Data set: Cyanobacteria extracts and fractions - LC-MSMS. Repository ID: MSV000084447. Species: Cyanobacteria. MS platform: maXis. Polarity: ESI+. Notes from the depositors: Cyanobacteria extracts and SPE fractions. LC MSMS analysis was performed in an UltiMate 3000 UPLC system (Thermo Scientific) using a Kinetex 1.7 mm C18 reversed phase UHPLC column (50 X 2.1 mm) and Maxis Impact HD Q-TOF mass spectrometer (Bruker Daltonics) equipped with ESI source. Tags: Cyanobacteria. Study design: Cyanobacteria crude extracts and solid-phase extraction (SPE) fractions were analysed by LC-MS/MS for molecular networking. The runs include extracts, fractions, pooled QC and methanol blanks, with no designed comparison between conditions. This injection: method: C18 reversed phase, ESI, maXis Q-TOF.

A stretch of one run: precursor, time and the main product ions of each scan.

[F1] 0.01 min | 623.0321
540.004=1000
623.032=942
477.986=408
558.014=346
393.965=256
475.990=247
455.982=214
413.970=161
415.966=151
331.944=129
541.008=108
351.951=99
289.932=87
353.948=66
457.980=57
373.957=51
291.928=50
333.940=50
329.948=49
290.915=48
478.985=47
269.923=45
395.962=43
125.968=41
311.936=40
287.936=36
352.936=36
391.968=35

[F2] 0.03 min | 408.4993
136.952=1000
154.962=263
297.980=120
172.977=118
247.917=104
288.967=91
357.990=75
165.072=74
317.989=59
333.938=56
140.943=56

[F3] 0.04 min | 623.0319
623.032=1000
540.003=784
477.985=298
558.016=240
393.964=176
475.990=162
455.983=146
413.970=105
415.967=99
331.944=90
541.006=79
351.952=64
457.979=51
289.931=43
291.926=38

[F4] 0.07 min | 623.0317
623.032=1000
540.004=796
477.985=287
558.015=234
475.990=178
393.964=155
455.983=145
413.971=109
415.966=100
541.005=88
331.944=83
351.951=54
457.978=47
289.932=40

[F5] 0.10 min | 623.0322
623.032=1000
540.004=792
477.986=277
558.015=259
475.990=162
393.964=155
455.983=145
415.966=104
413.970=100
541.008=95
331.944=79
351.950=49
289.932=44
457.979=43

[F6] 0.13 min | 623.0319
623.031=1000
540.004=776
477.985=304
558.016=258
393.964=181
475.990=172
455.982=134
415.966=103
413.970=96
331.944=94
541.007=80
351.951=70
457.979=44
289.932=44
353.946=37
269.924=37

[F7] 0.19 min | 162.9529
84.930=1000
102.943=144
116.884=124
72.904=67

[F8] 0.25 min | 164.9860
107.990=1000
99.973=430
101.971=234
108.980=172
137.995=104
116.996=96
98.984=91
92.965=69
151.977=59
90.967=58
110.977=50
133.965=34
100.978=33
120.955=32
102.943=30

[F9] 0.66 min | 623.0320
623.031=1000
540.004=773
477.985=302
558.016=269
393.964=185
475.989=161
455.983=157
413.970=100
541.007=100
415.966=99
331.944=86
289.932=59
351.951=58
457.979=49
353.948=37

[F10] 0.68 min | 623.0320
623.032=1000
540.004=738
477.986=253
558.015=222
475.990=159
393.964=143
455.984=137
413.971=102
415.967=95
541.009=79
331.945=69
351.951=56
289.930=50
457.980=44
353.948=35
559.016=35
478.985=34

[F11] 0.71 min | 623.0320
623.032=1000
540.004=774
477.985=270
558.014=240
393.964=167
475.988=146
455.983=136
415.966=101
413.971=84
331.944=77
541.007=75
351.951=63
289.932=40
457.976=39

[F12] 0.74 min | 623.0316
623.032=1000
540.004=751
477.986=267
558.015=231
393.964=160
475.990=152
455.982=141
413.971=99
415.968=83
541.006=81
331.944=67
351.951=60
457.978=46
289.933=38

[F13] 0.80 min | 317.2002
162.953=1000
180.965=703
84.930=301
198.977=188
240.972=61
102.944=39
134.955=38
163.956=36
152.967=34
178.946=30

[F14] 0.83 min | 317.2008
162.953=1000
180.965=712
84.930=346
198.976=221
240.972=96
134.955=39
163.956=36

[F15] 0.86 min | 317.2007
162.953=1000
180.965=774
84.930=353
198.977=207
240.973=67

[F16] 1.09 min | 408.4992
136.951=1000
154.964=563
172.975=144
378.998=107
247.918=88
270.959=80
329.980=75
162.963=70
214.117=69
175.093=68
137.953=65
337.984=64
154.914=60
317.983=60

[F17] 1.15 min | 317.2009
162.953=1000
180.965=775
84.930=326
198.977=188
240.973=79
163.957=31

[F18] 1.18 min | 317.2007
162.953=1000
180.965=776
84.930=344
198.977=197
240.972=91
102.943=39

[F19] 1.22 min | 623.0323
623.032=1000
540.004=823
477.985=321
558.016=254
475.991=194
393.963=171
455.983=144
415.967=115
413.972=102
331.944=101
541.008=95
351.951=75
289.930=51
457.979=48
333.941=37

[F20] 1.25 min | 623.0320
623.032=1000
540.005=803
477.986=309
558.015=265
475.989=170
393.963=163
455.983=132
413.970=116
415.967=105
331.945=88
541.008=87
351.952=67
289.934=48
457.980=45
290.916=37
373.956=36

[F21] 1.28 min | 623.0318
623.031=1000
540.004=843
477.985=316
558.015=277
393.964=199
475.989=159
455.983=154
413.970=131
415.967=107
541.006=99
331.943=85
351.951=74
289.931=58
457.980=52
353.947=45
269.923=41
395.961=40
373.957=39
329.946=38
311.937=37
559.018=35
290.916=35

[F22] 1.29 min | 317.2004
162.953=1000
180.965=842
84.930=292
198.977=188
240.972=76
134.956=36
102.944=34

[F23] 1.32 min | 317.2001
162.953=1000
180.965=772
84.930=330
198.976=200
240.973=75
102.944=54
134.955=33

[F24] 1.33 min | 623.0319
623.031=1000
540.004=830
477.986=311
558.014=232
475.990=181
393.964=176
455.983=168
331.945=111
413.971=106
415.967=104
541.006=92
351.952=66
457.978=60
289.932=51
333.941=36
395.959=36

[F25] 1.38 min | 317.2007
162.953=1000
180.965=737
84.930=280
198.978=198
240.973=58
102.944=40
134.955=38
105.044=35

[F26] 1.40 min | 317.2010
162.952=1000
180.965=824
84.930=288
198.977=209
240.973=78
134.954=35
102.944=30

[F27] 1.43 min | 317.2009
162.953=1000
180.965=768
84.930=271
198.977=237
240.972=86
133.078=36
105.043=33

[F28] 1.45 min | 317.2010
162.953=1000
180.965=694
84.930=321
198.977=192
240.973=69
102.943=42

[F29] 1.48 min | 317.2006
162.953=1000
180.965=709
84.930=276
198.977=202
240.973=86
102.944=37

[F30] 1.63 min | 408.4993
136.951=1000
154.964=444
172.976=238
349.681=96
368.992=92
248.970=87
329.977=75
270.957=74
349.987=72
311.934=64
152.929=58
337.996=57
373.955=57

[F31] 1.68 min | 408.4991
136.951=1000
154.964=592
172.976=293
353.944=92
138.946=81
194.923=78
373.958=78
359.991=76
250.923=74
338.978=70
58.928=69
220.998=69

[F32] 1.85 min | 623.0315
623.032=1000
540.004=860
477.986=336
558.015=294
393.964=176
455.983=172
475.991=171
413.971=112
415.966=107
331.945=93
541.007=90
351.951=65
289.931=52
457.979=38
395.959=37
333.940=35

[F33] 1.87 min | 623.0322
623.032=1000
540.004=808
477.986=313
558.015=272
475.990=181
393.964=166
455.983=163
415.966=135
413.969=115
541.007=95
331.943=92
351.952=67
457.978=55
289.932=54
353.948=42
291.927=41
478.983=38
559.020=36

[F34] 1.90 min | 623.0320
623.031=1000
540.004=817
477.986=300
558.014=260
475.990=183
393.963=182
455.984=149
415.968=117
413.971=99
541.008=98
331.944=93
351.951=68
289.931=49
457.979=44
269.924=43
395.960=36
373.956=35

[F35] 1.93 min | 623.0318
623.031=1000
540.005=791
477.985=300
558.016=254
393.965=182
475.991=175
455.982=151
413.971=105
415.966=103
541.006=100
331.945=89
351.952=69
457.979=55
289.931=48
353.947=38
269.925=37

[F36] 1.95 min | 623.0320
623.032=1000
540.004=860
477.985=321
558.015=284
475.989=185
393.963=174
455.983=161
413.971=122
331.945=113
415.967=108
541.006=88
351.952=81
289.931=60
457.982=60
353.947=41
291.929=40
269.924=36

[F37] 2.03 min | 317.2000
162.953=1000
180.965=748
84.931=337
198.977=184
240.973=56

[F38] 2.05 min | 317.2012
162.953=1000
180.965=791
84.931=314
198.976=202
240.971=55
163.955=42
102.942=37
105.044=36

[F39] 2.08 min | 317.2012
162.953=1000
180.965=791
84.930=338
198.976=175
240.972=77
102.943=45
119.059=31

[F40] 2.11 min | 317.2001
162.953=1000
180.965=817
84.930=416
198.978=193
240.973=73
119.060=43
134.956=31

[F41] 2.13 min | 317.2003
162.953=1000
180.965=832
84.930=331
198.976=246
240.972=66
119.060=43
161.074=41
102.944=37
107.058=31

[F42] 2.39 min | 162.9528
84.930=1000
102.944=149
116.885=132
134.895=78
120.955=74
70.930=66
87.877=54
116.943=54
90.917=52
94.983=49
138.972=45
134.952=45

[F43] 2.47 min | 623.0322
623.032=1000
540.004=815
477.985=304
558.013=264
475.989=170
455.983=165
393.963=155
415.966=115
413.970=105
541.006=96
331.945=88
351.952=59
289.931=48
457.978=48
353.946=39
291.927=36
373.957=36
395.961=34
287.936=34
290.915=34

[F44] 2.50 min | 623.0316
623.032=1000
540.004=878
477.985=324
558.016=271
393.964=202
475.990=179
455.983=160
415.966=125
413.972=123
541.007=109
331.943=106
351.952=69
289.931=57
457.979=54
353.946=46
373.957=44
269.925=39
329.948=39
395.963=37
478.985=36
559.018=35

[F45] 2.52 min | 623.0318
623.032=1000
540.004=803
477.986=293
558.015=235
475.989=187
393.964=178
455.983=168
413.970=110
415.966=105
331.944=93
541.007=90
351.950=72
457.979=59
289.931=50
269.924=42
478.985=34
559.020=34

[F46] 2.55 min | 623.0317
623.032=1000
540.004=851
477.986=333
558.015=279
475.990=185
455.983=177
393.964=176
413.971=123
415.966=109
331.945=106
541.007=92
351.952=81
457.978=45
289.930=43
353.948=43

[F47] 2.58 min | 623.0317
623.032=1000
540.004=835
477.986=317
558.015=273
393.964=180
475.990=178
455.983=154
415.966=133
413.970=132
331.945=102
541.007=90
351.952=74
289.931=62
457.978=55
395.960=39
269.925=39
478.984=38
373.957=38
353.946=36

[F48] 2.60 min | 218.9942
160.982=1000
158.986=768
145.955=490
134.932=441
143.960=305
142.969=301
140.973=252
125.949=98
144.949=98
127.944=95
122.963=90
205.965=90
152.947=73
78.991=57
89.911=53
132.936=42
102.980=41
121.915=38
156.991=35
182.975=35
84.931=34
162.961=34
178.992=32
159.984=32
135.871=31

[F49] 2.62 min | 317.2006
162.953=1000
180.965=780
84.930=452
198.977=184
240.973=83
133.079=41
145.079=40
93.042=32
143.062=31

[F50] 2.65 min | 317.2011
162.953=1000
180.965=685
84.931=325
198.976=151
240.972=74
133.077=46
105.043=39
119.061=38
134.955=31

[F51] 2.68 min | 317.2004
162.953=1000
180.965=766
84.930=320
198.978=168
240.972=85
102.943=36
134.955=36
105.043=35
